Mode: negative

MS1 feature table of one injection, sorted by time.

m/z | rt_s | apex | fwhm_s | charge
538.741 | 395 | 5.1e0 | 7 | -
187.890 | 396 | 1.6e1 | 11 | -
102.936 | 397 | 1.1e1 | 8 | -
431.097 | 397 | 4.1e0 | 10 | -
305.787 | 398 | 1.2e1 | 11 | -
136.897 | 399 | 4.1e0 | 10 | -
140.897 | 400 | 2.3e1 | 5 | -
190.889 | 400 | 1.8e1 | 26 | -
220.828 | 400 | 1.4e1 | 18 | -
429.812 | 400 | 1.0e1 | 8 | -
240.866 | 400 | 8.1e0 | 8 | -
264.819 | 400 | 4.4e0 | 9 | -
174.865 | 401 | 1.2e1 | 10 | -
577.157 | 401 | 1.1e1 | 7 | -
247.940 | 401 | 1.1e1 | 14 | -
561.346 | 401 | 5.5e0 | 8 | -
246.817 | 401 | 4.1e0 | 11 | -
246.934 | 403 | 2.0e1 | 13 | -
320.753 | 403 | 1.2e1 | 5 | -
100.935 | 403 | 9.9e0 | 8 | -
214.832 | 403 | 8.0e0 | 8 | -
250.941 | 405 | 2.4e1 | 15 | -
401.813 | 405 | 1.4e1 | 15 | -
112.984 | 405 | 7.1e0 | 12 | -
392.809 | 405 | 6.1e0 | 8 | -
263.828 | 405 | 6.1e0 | 9 | -
190.885 | 406 | 2.0e1 | 9 | -
148.900 | 408 | 1.7e1 | 28 | -
188.889 | 408 | 9.1e0 | 6 | -
301.792 | 408 | 8.6e0 | 4 | -
308.781 | 409 | 1.3e1 | 6 | -
260.823 | 409 | 8.1e0 | 5 | -
137.006 | 410 | 2.0e1 | 10 | -
308.788 | 410 | 1.6e1 | 9 | -
189.891 | 410 | 1.0e1 | 14 | -
216.828 | 411 | 1.0e1 | 8 | -
112.984 | 411 | 7.1e0 | 12 | -
444.722 | 411 | 4.1e0 | 9 | -
344.869 | 412 | 1.4e1 | 7 | -
187.891 | 412 | 1.1e1 | 7 | -
